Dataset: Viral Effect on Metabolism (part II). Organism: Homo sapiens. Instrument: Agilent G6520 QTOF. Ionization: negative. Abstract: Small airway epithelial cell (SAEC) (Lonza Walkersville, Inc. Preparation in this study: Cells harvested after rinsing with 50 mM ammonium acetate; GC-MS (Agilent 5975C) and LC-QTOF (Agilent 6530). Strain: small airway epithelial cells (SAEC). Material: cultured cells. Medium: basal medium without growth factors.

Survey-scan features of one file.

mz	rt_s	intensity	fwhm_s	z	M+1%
189.034	530	3.2e3	47	-	-
274.052	530	3.0e3	81	-	-
383.159	530	1.6e3	19	-	-
89.024	530	1.2e3	31	-	-
472.096	531	1.9e3	11	-	-
214.044	532	2.5e3	18	-	-
248.043	532	2.4e3	110	-	-
368.981	532	2.0e3	80	-	-
428.938	532	1.3e3	26	-	-
430.968	532	1.2e3	44	-	-
316.064	532	1.2e3	22	-	-
535.167	533	1.3e3	33	-	-
225.082	533	1.3e3	7	-	-
269.250	533	1.0e3	13	-	-
474.120	534	1.4e3	19	-	-
370.979	535	1.9e3	73	-	-
250.039	535	1.2e3	43	-	-
413.051	535	1.1e3	12	-	-
313.020	536	3.3e3	60	1	16
833.182	536	1.7e3	77	-	-
199.804	536	1.3e3	94	-	-
518.184	536	1.3e3	64	-	-
275.049	536	1.3e3	22	-	-
605.998	536	1.2e3	223	-	-
572.106	536	1.1e3	41	-	-
515.143	537	3.4e3	32	1	22
411.051	537	2.0e3	50	-	-
192.035	537	1.7e3	47	-	-
573.100	538	2.4e3	73	-	-
241.092	538	1.4e3	23	-	-
594.963	538	1.0e3	60	-	-
775.224	539	2.1e3	25	1	33
1034.308	539	1.7e3	34	1	85
547.213	539	1.7e3	74	-	-
479.182	539	1.6e3	9	-	-
192.032	539	1.4e3	19	-	-
297.201	539	1.1e3	17	-	-
134.895	540	2.8e3	106	-	-
231.134	542	1.1e3	18	-	-
831.184	543	3.0e3	72	-	-
452.152	543	1.4e3	17	-	-
202.053	544	3.1e3	59	-	-
774.228	545	2.2e3	29	-	-
457.148	545	1.5e3	34	-	-
479.185	545	1.4e3	57	-	-
997.351	546	1.4e3	32	1	46
401.094	547	1.4e3	14	-	-
1091.265	547	1.2e3	74	-	-
325.184	547	1.1e3	28	-	-
452.148	548	1.1e3	7	-	-
394.159	549	1.8e3	36	-	-
275.053	550	1.2e3	12	-	-
364.116	551	1.9e3	30	-	-
474.115	551	1.3e3	17	-	-
299.048	553	3.4e3	25	-	-
251.101	553	2.3e3	17	-	-
161.996	554	1.2e3	16	-	-
204.088	554	1.1e3	75	-	-
501.170	555	2.2e3	52	-	-
137.035	555	1.9e3	41	-	-
225.079	555	1.3e3	23	-	-
269.249	555	1.0e3	34	-	-
674.222	556	2.8e3	39	1	42
214.039	557	2.3e3	8	-	-
286.103	557	1.2e3	49	-	-
530.060	558	1.4e3	32	-	-
629.062	559	2.6e3	72	1	22
474.107	559	1.5e3	19	-	-
236.064	559	1.5e3	45	-	-
472.099	560	3.0e3	36	-	-
214.033	560	2.2e3	10	-	-
262.066	560	1.1e3	6	-	-
474.918	561	1.1e3	9	-	-
180.997	563	1.9e3	32	-	-
732.182	563	1.4e3	26	-	-
236.069	563	1.3e3	43	-	-
131.077	564	2.6e3	7	-	-
631.058	564	2.3e3	74	-	-
415.145	564	1.7e3	34	-	-
891.141	564	1.4e3	67	-	-
199.170	564	1.3e3	53	-	-
113.035	565	2.0e3	25	-	-
889.143	566	1.5e3	70	-	-
316.062	566	1.2e3	24	-	-
250.039	566	1.0e3	17	-	-
214.037	568	2.7e3	6	-	-
687.020	569	1.5e3	59	-	-
520.157	569	1.2e3	9	-	-
1192.213	569	1.1e3	30	-	-
426.940	570	1.5e3	42	-	-
318.044	570	1.5e3	4	-	-
532.061	570	1.3e3	31	-	-
114.022	570	1.2e3	21	-	-
275.050	570	1.0e3	25	-	-
957.970	571	3.0e3	102	-	-
484.899	571	1.2e3	42	-	-
391.125	571	1.0e3	31	-	-
225.082	572	1.3e3	18	-	-
908.054	572	1.1e3	212	-	-
744.975	573	1.2e3	34	-	-
470.253	574	1.3e3	64	-	-
211.067	574	1.1e3	24	-	-
527.128	576	1.6e3	18	-	-
691.015	576	1.0e3	53	-	-
525.300	577	1.5e3	22	-	-
339.039	577	1.0e3	39	-	-
354.010	578	3.5e3	49	-	-
528.880	578	3.4e3	36	-	-
356.008	578	2.7e3	52	-	-
956.976	578	1.9e3	100	-	-
413.965	578	1.7e3	43	-	-
735.000	578	1.4e3	35	-	-
486.896	578	1.3e3	49	-	-
579.173	578	1.1e3	13	-	-
674.046	579	3.2e3	43	-	-
162.838	579	2.6e3	80	-	-
268.800	579	1.6e3	31	-	-
322.074	579	1.3e3	15	-	-
1166.957	579	1.1e3	30	-	-
1050.052	579	9.9e2	34	-	-
160.842	580	2.6e3	80	-	-
530.878	580	2.3e3	33	-	-
150.886	580	2.0e3	41	-	-
947.101	580	1.0e3	55	-	-
214.045	581	2.3e3	22	-	-
185.994	581	2.1e3	45	-	-
225.080	581	1.2e3	27	-	-
1049.043	582	2.2e3	37	-	-
146.052	582	1.2e3	7	-	-
335.065	582	1.1e3	24	-	-
644.798	582	1.1e3	29	-	-
199.168	582	1.0e3	8	-	-
790.958	583	2.8e3	36	-	-
486.893	583	1.6e3	13	-	-
844.931	583	1.2e3	40	-	-
792.956	583	1.2e3	39	-	-
211.070	583	1.2e3	20	-	-
677.040	583	1.1e3	40	-	-
266.803	583	1.0e3	12	-	-
995.078	583	1.0e3	45	-	-
672.049	584	2.6e3	43	-	-
786.964	584	2.5e3	33	-	-
152.883	584	1.7e3	39	-	-
588.836	584	1.3e3	31	-	-
949.099	584	1.2e3	54	-	-
457.153	584	1.1e3	26	-	-
586.839	585	1.8e3	29	-	-
188.045	585	1.7e3	37	-	-
428.938	585	1.5e3	43	-	-
474.923	585	1.5e3	28	-	-
990.089	585	1.3e3	36	-	-
906.876	585	1.1e3	27	-	-
788.961	586	3.6e3	38	1	29
94.925	586	3.3e3	45	-	-
526.883	586	2.2e3	33	-	-
1194.210	586	1.3e3	45	-	-
731.235	586	1.1e3	36	-	-
848.918	587	1.9e3	27	-	-
492.904	587	1.4e3	34	-	-
1047.046	587	1.4e3	34	-	-
746.977	587	1.4e3	43	-	-
322.079	587	1.3e3	57	-	-
850.916	587	1.2e3	34	-	-
187.990	587	1.1e3	16	-	-
270.797	587	1.0e3	32	-	-
1164.961	587	1.0e3	31	-	-
846.921	588	2.1e3	30	-	-
1051.039	588	1.8e3	38	-	-
650.302	588	1.6e3	67	-	-
1108.998	588	1.4e3	36	-	-
370.983	588	1.3e3	12	-	-
676.044	588	1.3e3	44	-	-
904.877	588	1.2e3	26	-	-
490.904	588	1.2e3	33	-	-
989.087	589	2.9e3	38	-	-
993.082	589	2.5e3	41	-	-
195.810	589	2.1e3	94	-	-
689.017	589	1.7e3	54	-	-
1195.204	589	1.5e3	48	-	-
174.106	589	1.4e3	28	-	-
456.201	589	1.1e3	7	-	-
1191.210	590	2.4e3	43	-	-
522.281	590	1.9e3	16	-	-
1107.002	590	1.5e3	34	-	-
423.084	590	1.3e3	29	-	-
148.981	590	1.0e3	41	-	-
209.075	591	2.2e3	44	-	-
411.050	591	1.9e3	15	-	-
932.131	591	1.9e3	45	-	-
313.023	591	1.7e3	8	-	-
789.196	591	1.2e3	34	-	-
350.111	591	1.1e3	6	-	-
936.124	591	1.1e3	40	1	78
148.984	591	1.0e3	18	-	-
1134.253	592	2.2e3	49	-	-
527.125	592	2.0e3	28	-	-
118.970	592	1.9e3	41	-	-
529.116	592	1.6e3	26	-	-
931.361	593	1.7e3	44	-	-
447.179	593	1.4e3	28	-	-
